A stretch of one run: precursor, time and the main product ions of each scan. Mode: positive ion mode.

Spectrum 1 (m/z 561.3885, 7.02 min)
| m/z | rel. int. |
|---|---|
| 107.053 | 71 |
| 141.085 | 69 |
| 231.016 | 84 |
| 256.945 | 59 |
| 275.204 | 87 |
| 294.935 | 59 |
| 383.172 | 82 |
| 414.745 | 98 |
| 453.311 | 82 |
| 484.796 | 62 |
| 488.576 | 69 |
| 538.636 | 89 |
| 559.758 | 68 |
| 561.395 | 999 |

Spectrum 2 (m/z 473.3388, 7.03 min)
| m/z | rel. int. |
|---|---|
| 145.063 | 72 |
| 170.119 | 74 |
| 237.192 | 66 |
| 242.838 | 103 |
| 370.125 | 76 |
| 380.863 | 53 |
| 385.976 | 62 |
| 386.175 | 84 |
| 387.165 | 60 |
| 402.262 | 93 |
| 419.191 | 58 |
| 428.851 | 90 |
| 471.172 | 55 |
| 473.344 | 999 |

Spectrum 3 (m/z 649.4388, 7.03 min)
| m/z | rel. int. |
|---|---|
| 228.954 | 181 |
| 338.092 | 177 |
| 338.220 | 205 |
| 402.155 | 173 |
| 443.998 | 173 |
| 565.552 | 216 |
| 616.319 | 275 |
| 620.358 | 228 |
| 626.689 | 173 |
| 627.302 | 244 |
| 627.365 | 193 |
| 647.249 | 177 |
| 647.852 | 193 |
| 649.441 | 999 |

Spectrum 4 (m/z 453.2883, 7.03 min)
| m/z | rel. int. |
|---|---|
| 84.915 | 480 |
| 234.892 | 509 |
| 306.238 | 529 |
| 307.246 | 372 |
| 385.180 | 999 |
| 395.204 | 401 |
| 404.325 | 401 |
| 413.287 | 421 |
| 433.215 | 421 |
| 437.817 | 392 |
| 438.213 | 401 |
| 442.820 | 401 |
| 451.362 | 725 |
| 453.292 | 803 |

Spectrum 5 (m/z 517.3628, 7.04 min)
| m/z | rel. int. |
|---|---|
| 201.159 | 73 |
| 226.947 | 81 |
| 236.096 | 57 |
| 242.956 | 63 |
| 281.039 | 72 |
| 385.198 | 80 |
| 401.752 | 67 |
| 436.751 | 67 |
| 456.167 | 63 |
| 472.244 | 72 |
| 481.685 | 63 |
| 515.135 | 70 |
| 515.316 | 65 |
| 517.367 | 999 |

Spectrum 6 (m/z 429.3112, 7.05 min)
| m/z | rel. int. |
|---|---|
| 143.080 | 39 |
| 226.951 | 43 |
| 275.776 | 44 |
| 277.146 | 42 |
| 294.948 | 48 |
| 311.285 | 96 |
| 316.975 | 37 |
| 325.325 | 37 |
| 386.185 | 47 |
| 387.186 | 61 |
| 409.359 | 37 |
| 411.343 | 37 |
| 427.262 | 35 |
| 429.317 | 999 |

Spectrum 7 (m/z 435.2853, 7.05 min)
| m/z | rel. int. |
|---|---|
| 135.051 | 415 |
| 247.253 | 651 |
| 255.053 | 472 |
| 296.982 | 505 |
| 320.261 | 438 |
| 323.891 | 517 |
| 355.278 | 393 |
| 355.932 | 775 |
| 356.288 | 404 |
| 380.680 | 584 |
| 396.233 | 517 |
| 413.408 | 415 |
| 433.302 | 460 |
| 435.285 | 999 |

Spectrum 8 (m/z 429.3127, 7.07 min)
| m/z | rel. int. |
|---|---|
| 176.898 | 28 |
| 268.976 | 37 |
| 280.172 | 53 |
| 289.870 | 38 |
| 311.293 | 63 |
| 324.322 | 47 |
| 339.737 | 42 |
| 386.175 | 60 |
| 387.173 | 47 |
| 424.153 | 31 |
| 426.291 | 37 |
| 426.731 | 32 |
| 427.204 | 34 |
| 429.316 | 999 |

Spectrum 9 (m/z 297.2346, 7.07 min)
| m/z | rel. int. |
|---|---|
| 121.102 | 124 |
| 158.966 | 157 |
| 163.146 | 106 |
| 166.129 | 112 |
| 179.177 | 106 |
| 226.965 | 142 |
| 226.995 | 145 |
| 240.116 | 170 |
| 257.256 | 133 |
| 277.895 | 48 |
| 295.160 | 139 |
| 295.297 | 127 |
| 297.239 | 999 |

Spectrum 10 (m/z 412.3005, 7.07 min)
| m/z | rel. int. |
|---|---|
| 130.050 | 961 |
| 148.065 | 390 |
| 149.065 | 353 |
| 173.075 | 383 |
| 241.212 | 278 |
| 269.185 | 360 |
| 305.205 | 248 |
| 313.188 | 278 |
| 331.181 | 293 |
| 333.180 | 376 |
| 334.300 | 285 |
| 397.304 | 278 |
| 410.774 | 421 |
| 412.306 | 999 |

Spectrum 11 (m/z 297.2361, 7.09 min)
| m/z | rel. int. |
|---|---|
| 123.097 | 157 |
| 125.132 | 107 |
| 179.065 | 87 |
| 181.165 | 93 |
| 190.918 | 91 |
| 206.095 | 107 |
| 213.920 | 113 |
| 214.925 | 101 |
| 214.989 | 91 |
| 221.238 | 109 |
| 245.163 | 83 |
| 257.252 | 97 |
| 281.253 | 83 |
| 297.240 | 999 |

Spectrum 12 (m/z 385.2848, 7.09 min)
| m/z | rel. int. |
|---|---|
| 139.936 | 62 |
| 142.941 | 67 |
| 185.965 | 72 |
| 262.065 | 56 |
| 268.203 | 73 |
| 341.824 | 51 |
| 353.222 | 64 |
| 368.377 | 57 |
| 370.413 | 99 |
| 372.108 | 67 |
| 374.800 | 53 |
| 383.182 | 531 |
| 383.232 | 64 |
| 385.290 | 999 |

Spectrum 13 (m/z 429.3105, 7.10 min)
| m/z | rel. int. |
|---|---|
| 140.841 | 125 |
| 226.950 | 109 |
| 250.036 | 165 |
| 311.306 | 122 |
| 324.310 | 122 |
| 347.184 | 134 |
| 354.776 | 156 |
| 356.679 | 178 |
| 366.176 | 140 |
| 387.185 | 140 |
| 424.489 | 119 |
| 427.274 | 187 |
| 427.390 | 119 |
| 429.317 | 999 |

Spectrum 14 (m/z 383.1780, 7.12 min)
| m/z | rel. int. |
|---|---|
| 115.158 | 659 |
| 130.051 | 799 |
| 163.060 | 619 |
| 193.119 | 999 |
| 251.909 | 739 |
| 278.848 | 699 |
| 313.181 | 719 |
| 340.280 | 939 |
| 341.158 | 819 |
| 344.227 | 739 |
| 359.232 | 679 |
| 360.229 | 599 |
| 367.370 | 679 |
| 381.294 | 879 |

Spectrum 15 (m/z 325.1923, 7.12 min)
| m/z | rel. int. |
|---|---|
| 89.067 | 717 |
| 149.894 | 464 |
| 185.024 | 450 |
| 236.824 | 478 |
| 249.140 | 732 |
| 269.130 | 478 |
| 273.862 | 704 |
| 280.199 | 760 |
| 284.232 | 436 |
| 285.274 | 999 |
| 286.265 | 394 |
| 306.259 | 352 |
| 320.856 | 310 |
| 321.317 | 394 |

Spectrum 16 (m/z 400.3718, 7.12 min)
| m/z | rel. int. |
|---|---|
| 112.014 | 132 |
| 179.158 | 97 |
| 234.216 | 136 |
| 256.976 | 132 |
| 273.042 | 93 |
| 281.246 | 218 |
| 296.293 | 208 |
| 310.716 | 140 |
| 311.299 | 466 |
| 312.298 | 143 |
| 337.221 | 190 |
| 352.874 | 161 |
| 363.193 | 161 |
| 400.377 | 999 |

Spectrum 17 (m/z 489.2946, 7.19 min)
| m/z | rel. int. |
|---|---|
| 226.947 | 123 |
| 233.072 | 128 |
| 244.139 | 99 |
| 265.167 | 151 |
| 301.938 | 111 |
| 337.148 | 118 |
| 354.289 | 123 |
| 387.307 | 106 |
| 408.068 | 137 |
| 473.304 | 97 |
| 478.802 | 99 |
| 487.284 | 914 |
| 487.359 | 808 |
| 489.302 | 999 |

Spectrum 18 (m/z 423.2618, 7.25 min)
| m/z | rel. int. |
|---|---|
| 107.088 | 121 |
| 132.831 | 88 |
| 165.970 | 75 |
| 255.225 | 171 |
| 361.219 | 96 |
| 361.352 | 100 |
| 367.779 | 98 |
| 385.163 | 79 |
| 385.190 | 92 |
| 387.314 | 113 |
| 389.268 | 75 |
| 421.253 | 227 |
| 421.347 | 81 |
| 423.265 | 999 |

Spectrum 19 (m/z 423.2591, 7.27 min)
| m/z | rel. int. |
|---|---|
| 211.201 | 647 |
| 226.944 | 591 |
| 255.228 | 675 |
| 277.156 | 661 |
| 288.925 | 745 |
| 329.181 | 605 |
| 361.988 | 577 |
| 384.187 | 872 |
| 385.190 | 619 |
| 408.313 | 675 |
| 415.747 | 534 |
| 418.230 | 521 |
| 421.158 | 507 |
| 421.253 | 999 |

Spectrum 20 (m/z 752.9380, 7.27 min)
| m/z | rel. int. |
|---|---|
| 153.089 | 470 |
| 158.956 | 500 |
| 187.960 | 500 |
| 488.695 | 441 |
| 620.835 | 490 |
| 722.975 | 451 |
| 728.369 | 460 |
| 740.759 | 480 |
| 749.278 | 480 |
| 749.877 | 598 |
| 749.981 | 539 |
| 750.437 | 578 |
| 751.011 | 441 |
| 751.427 | 999 |

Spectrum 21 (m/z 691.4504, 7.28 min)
| m/z | rel. int. |
|---|---|
| 159.969 | 612 |
| 226.951 | 562 |
| 237.103 | 500 |
| 253.184 | 512 |
| 295.231 | 612 |
| 417.176 | 487 |
| 456.150 | 587 |
| 461.295 | 886 |
| 463.247 | 474 |
| 464.928 | 574 |
| 665.381 | 549 |
| 684.929 | 549 |
| 687.408 | 587 |
| 688.427 | 999 |

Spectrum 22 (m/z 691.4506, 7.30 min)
| m/z | rel. int. |
|---|---|
| 221.156 | 132 |
| 300.201 | 104 |
| 330.830 | 145 |
| 365.130 | 114 |
| 420.888 | 106 |
| 465.241 | 106 |
| 479.237 | 109 |
| 680.057 | 135 |
| 682.738 | 143 |
| 687.423 | 122 |
| 688.450 | 135 |
| 688.925 | 112 |
| 689.388 | 161 |
| 691.459 | 999 |

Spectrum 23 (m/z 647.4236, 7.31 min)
| m/z | rel. int. |
|---|---|
| 261.225 | 119 |
| 356.901 | 103 |
| 370.106 | 148 |
| 385.202 | 127 |
| 395.034 | 101 |
| 419.215 | 119 |
| 427.212 | 122 |
| 453.243 | 154 |
| 476.175 | 132 |
| 519.839 | 127 |
| 564.865 | 103 |
| 621.374 | 125 |
| 645.033 | 167 |
| 647.432 | 999 |

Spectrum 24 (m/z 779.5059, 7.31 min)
| m/z | rel. int. |
|---|---|
| 283.088 | 285 |
| 309.139 | 400 |
| 352.182 | 357 |
| 643.881 | 297 |
| 677.402 | 272 |
| 723.675 | 315 |
| 742.900 | 285 |
| 775.475 | 272 |
| 776.486 | 442 |
| 777.084 | 418 |
| 777.434 | 309 |
| 777.480 | 291 |
| 777.903 | 333 |
| 779.515 | 999 |

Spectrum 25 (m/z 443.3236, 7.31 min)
| m/z | rel. int. |
|---|---|
| 159.091 | 595 |
| 225.223 | 864 |
| 281.326 | 500 |
| 290.161 | 538 |
| 311.292 | 480 |
| 317.188 | 787 |
| 318.266 | 961 |
| 354.240 | 615 |
| 375.444 | 807 |
| 399.198 | 999 |
| 428.365 | 672 |
| 440.967 | 500 |
| 441.284 | 980 |
| 441.344 | 519 |

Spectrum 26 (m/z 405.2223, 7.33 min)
| m/z | rel. int. |
|---|---|
| 75.108 | 170 |
| 120.955 | 192 |
| 174.895 | 175 |
| 179.001 | 222 |
| 268.966 | 196 |
| 321.238 | 157 |
| 325.271 | 999 |
| 326.267 | 284 |
| 347.258 | 209 |
| 352.302 | 161 |
| 385.319 | 196 |
| 399.206 | 131 |
| 403.173 | 122 |
| 403.253 | 270 |

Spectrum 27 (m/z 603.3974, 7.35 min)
| m/z | rel. int. |
|---|---|
| 171.169 | 823 |
| 186.138 | 631 |
| 311.278 | 771 |
| 317.198 | 771 |
| 325.278 | 648 |
| 375.293 | 736 |
| 393.200 | 578 |
| 399.899 | 999 |
| 469.165 | 596 |
| 571.412 | 526 |
| 577.189 | 946 |
| 589.915 | 946 |
| 600.389 | 473 |
| 601.360 | 491 |

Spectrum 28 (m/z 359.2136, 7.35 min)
| m/z | rel. int. |
|---|---|
| 124.992 | 195 |
| 203.971 | 231 |
| 205.096 | 158 |
| 255.148 | 226 |
| 268.164 | 258 |
| 268.262 | 252 |
| 311.218 | 210 |
| 334.769 | 95 |
| 341.282 | 179 |
| 357.291 | 205 |
| 357.356 | 163 |
| 359.213 | 999 |

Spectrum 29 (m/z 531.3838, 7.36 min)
| m/z | rel. int. |
|---|---|
| 218.070 | 166 |
| 296.005 | 145 |
| 307.120 | 166 |
| 325.264 | 208 |
| 354.682 | 149 |
| 365.153 | 153 |
| 390.958 | 183 |
| 489.707 | 157 |
| 528.305 | 183 |
| 529.005 | 230 |
| 529.336 | 187 |
| 529.376 | 208 |
| 529.637 | 272 |
| 531.389 | 999 |

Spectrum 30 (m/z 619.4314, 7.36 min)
| m/z | rel. int. |
|---|---|
| 128.143 | 784 |
| 219.121 | 881 |
| 269.126 | 803 |
| 271.151 | 784 |
| 276.937 | 803 |
| 281.116 | 901 |
| 317.212 | 803 |
| 357.352 | 666 |
| 361.174 | 784 |
| 506.171 | 999 |
| 574.190 | 666 |
| 576.668 | 705 |
| 614.053 | 921 |
| 617.896 | 803 |

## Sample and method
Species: Homo sapiens
Instrument: maXis
Preparation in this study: Moist swabs (50% ethanol), extracted in ethanol-water (1:1); reverse-phase C18 LC, ESI positive, Bruker maXis Impact MS/MS.
This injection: material: skin swab
Project: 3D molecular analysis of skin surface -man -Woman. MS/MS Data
